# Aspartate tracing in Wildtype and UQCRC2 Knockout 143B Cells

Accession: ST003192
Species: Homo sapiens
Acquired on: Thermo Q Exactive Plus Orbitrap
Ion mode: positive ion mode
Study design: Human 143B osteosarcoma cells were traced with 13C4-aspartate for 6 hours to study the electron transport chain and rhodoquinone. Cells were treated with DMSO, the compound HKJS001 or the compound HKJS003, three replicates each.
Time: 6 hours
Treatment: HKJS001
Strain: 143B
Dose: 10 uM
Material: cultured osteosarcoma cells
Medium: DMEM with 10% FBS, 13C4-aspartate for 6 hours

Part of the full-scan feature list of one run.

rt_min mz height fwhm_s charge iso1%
9.68 278.909 5.0e4 12 - -
9.68 274.216 3.8e4 15 - -
9.68 124.052 3.2e4 23 - -
9.70 456.840 7.4e4 31 - -
9.70 344.227 5.7e4 45 - -
9.70 316.907 5.4e4 26 - -
9.70 380.857 4.1e4 9 - -
9.70 118.123 3.6e4 17 - -
9.70 89.025 3.1e4 7 - -
9.70 202.122 2.8e4 20 - -
9.70 82.066 2.5e4 16 - -
9.73 358.875 9.2e4 26 - -
9.73 436.865 6.5e4 25 - -
9.73 396.860 4.9e4 22 - -
9.73 160.097 4.2e4 92 - -
9.73 516.425 4.0e4 29 - -
9.73 335.278 3.9e4 26 - -
9.73 287.241 2.8e4 10 - -
9.73 270.242 2.6e4 13 - -
9.75 263.081 1.2e5 26 - -
9.75 357.933 1.2e5 31 - -
9.75 226.180 4.5e4 92 - -
9.75 460.823 4.4e4 16 - -
9.75 454.815 4.0e4 15 - -
9.75 415.884 3.6e4 20 - -
9.75 185.128 3.3e4 19 - -
9.75 283.019 3.2e4 15 - -
9.77 221.076 5.3e4 9 - -
9.77 262.073 4.9e4 15 - -
9.77 160.043 3.7e4 13 - -
9.77 184.133 3.6e4 35 - -
9.77 173.081 3.5e4 13 - -
9.80 438.842 1.9e5 17 - -
9.80 376.971 1.2e5 17 - -
9.80 256.927 1.1e5 28 - -
9.80 638.927 6.9e4 12 - -
9.80 476.826 5.4e4 17 - -
9.80 127.075 4.5e4 77 - -
9.80 135.117 3.6e4 19 - -
9.80 316.894 3.4e4 17 - -
9.80 173.156 3.2e4 32 - -
9.80 204.123 3.1e4 22 - -
9.80 165.102 2.9e4 17 - -
9.80 213.123 2.8e4 10 - -
9.80 123.117 2.8e4 16 - -
9.80 173.074 2.7e4 12 - -
9.82 245.056 1.7e5 23 - -
9.82 280.989 9.8e4 19 - -
9.82 461.918 8.1e4 13 - -
9.82 556.792 6.4e4 17 - -
9.82 267.064 5.4e4 16 - -
9.82 209.059 4.1e4 15 - -
9.82 93.070 4.0e4 28 - -
9.82 185.117 4.0e4 22 - -
9.82 214.180 3.7e4 80 - -
9.82 137.060 3.6e4 36 - -
9.82 164.115 2.7e4 16 - -
9.85 414.883 2.3e5 26 - -
9.85 134.027 1.8e5 17 - -
9.85 335.073 1.7e5 16 - -
9.85 184.048 8.4e4 13 - -
9.85 109.029 4.7e4 13 - -
9.85 290.145 4.2e4 17 - -
9.85 126.066 3.2e4 22 - -
9.87 278.994 2.2e5 19 - -
9.87 654.769 6.1e4 16 - -
9.87 252.144 3.9e4 13 - -
9.87 320.020 3.4e4 16 - -
9.90 162.022 3.5e4 13 - -
9.90 235.004 3.1e4 9 - -
9.92 171.143 5.5e4 17 - -
9.92 378.966 4.9e4 16 - -
9.92 308.279 4.1e4 54 - -
9.92 474.947 3.6e4 12 - -
9.94 90.018 4.5e4 64 - -
9.94 210.112 3.1e4 17 - -
9.94 164.136 3.1e4 25 - -
9.94 429.278 2.9e4 15 - -
9.94 105.045 2.9e4 31 - -
9.97 243.026 5.2e4 16 - -
9.97 155.070 4.6e4 95 - -
9.97 126.128 3.9e4 150 - -
9.97 304.161 3.4e4 19 - -
9.97 111.081 2.9e4 23 - -
9.99 310.113 2.1e5 13 - -
9.99 618.072 9.4e4 12 - -
9.99 184.065 5.8e4 33 - -
9.99 148.076 3.5e4 28 - -
9.99 177.091 3.2e4 26 - -
9.99 308.072 2.7e4 31 - -
9.99 206.190 2.5e4 7 - -
10.02 273.036 4.5e4 13 - -
10.02 212.109 4.2e4 122 - -
10.02 567.969 3.3e4 17 - -
10.04 529.969 1.6e5 19 1 29
10.04 725.925 7.9e4 16 - -
10.04 276.155 7.6e4 12 - -
10.04 124.052 3.6e4 10 - -
10.04 187.108 2.9e4 12 - -
10.04 283.226 2.7e4 13 - -
10.06 627.948 8.4e4 17 - -
10.06 618.197 5.7e4 36 - -
10.06 205.154 5.3e4 19 - -
10.06 706.368 4.6e4 12 - -
10.06 203.052 3.8e4 7 - -
10.09 136.062 2.4e5 68 - -
10.09 205.082 1.4e5 13 - -
10.09 529.986 7.6e4 25 - -
10.09 301.016 7.2e4 16 - -
10.09 398.993 6.2e4 19 - -
10.09 423.925 5.6e4 13 - -
10.09 200.128 3.3e4 16 - -
10.09 570.997 2.8e4 7 - -
10.11 759.220 3.2e4 70 - -
10.11 123.117 3.2e4 13 - -
10.14 207.998 2.2e5 17 - -
10.14 403.939 6.8e4 12 - -
10.14 244.066 6.3e4 16 - -
10.14 693.010 4.8e4 12 - -
10.14 371.024 4.6e4 7 - -
10.14 304.175 3.6e4 83 - -
10.14 263.993 3.4e4 13 - -
10.14 111.075 2.8e4 13 - -
10.14 204.123 2.7e4 10 - -
10.14 141.051 2.4e4 10 - -
10.16 171.143 5.5e4 10 - -
10.16 343.959 5.5e4 13 - -
10.16 213.148 2.9e4 16 - -
10.16 103.087 2.7e4 12 - -
10.16 143.118 2.5e4 12 - -
10.19 422.035 1.3e5 17 - -
10.19 408.019 8.1e4 15 - -
10.19 752.069 3.7e4 9 - -
10.19 139.086 3.1e4 10 - -
10.21 584.088 1.9e5 16 1 20
10.21 176.037 3.6e4 9 - -
10.21 251.185 3.1e4 16 - -
10.21 227.127 3.1e4 23 - -
10.21 264.195 3.0e4 13 - -
10.23 229.980 3.3e4 13 - -
10.26 97.029 7.6e4 19 - -
10.26 426.990 4.2e4 16 - -
10.26 706.080 3.3e4 10 - -
10.28 397.165 2.1e5 26 - -
10.28 191.066 2.0e5 17 - -
10.28 589.044 1.1e5 17 - -
10.28 298.096 4.6e4 26 - -
10.28 213.048 4.0e4 12 - -
10.28 269.247 2.8e4 12 - -
10.31 618.072 7.5e4 26 - -
10.31 295.143 4.3e4 10 - -
10.31 196.118 2.5e4 10 - -
10.33 303.047 5.1e4 17 - -
10.33 685.201 3.5e4 16 - -
10.33 141.138 3.2e4 36 - -
10.33 159.157 3.1e4 13 - -
10.36 175.144 7.5e4 17 - -
10.36 379.915 5.1e4 44 - -
10.36 278.909 4.3e4 52 - -
10.36 124.052 4.2e4 35 - -
10.36 316.907 3.9e4 25 - -
10.36 364.065 3.8e4 9 - -
10.36 216.123 3.3e4 15 - -
10.36 138.058 2.8e4 12 - -
10.36 177.091 2.8e4 12 - -
10.36 82.066 2.7e4 12 - -
10.38 427.094 2.3e5 16 1 20
10.38 144.048 1.7e5 41 - -
10.38 333.058 6.2e4 16 - -
10.38 127.039 5.8e4 16 - -
10.38 404.202 4.7e4 12 - -
10.38 267.107 4.2e4 38 - -
10.38 140.070 3.0e4 15 - -
10.38 207.138 2.9e4 16 - -
10.40 99.056 3.4e4 12 - -
10.43 327.079 2.0e5 15 - -
10.43 343.053 6.3e4 13 - -
10.43 171.143 5.7e4 16 - -
10.43 484.276 5.1e4 15 - -
10.43 225.015 3.8e4 12 - -
10.43 287.087 3.8e4 12 - -
10.43 127.112 2.8e4 13 - -
10.45 283.018 9.3e4 16 - -
10.45 352.305 5.4e4 185 - -
10.45 177.050 5.3e4 13 - -
10.45 261.037 4.1e4 13 - -
10.45 199.032 4.0e4 7 - -
10.45 184.133 3.5e4 19 - -
10.48 399.889 3.8e4 34 - -
10.48 243.026 3.3e4 12 - -
10.48 123.075 3.3e4 12 - -
10.50 281.938 5.2e4 54 - -
10.50 122.096 4.4e4 55 - -
10.50 267.143 4.3e4 157 - -
10.50 111.081 3.6e4 28 - -
10.50 274.216 3.1e4 20 - -
10.50 137.025 2.7e4 9 - -
10.53 299.085 5.2e4 9 - -
10.53 371.339 3.1e4 18 - -
10.55 516.425 3.5e4 29 - -
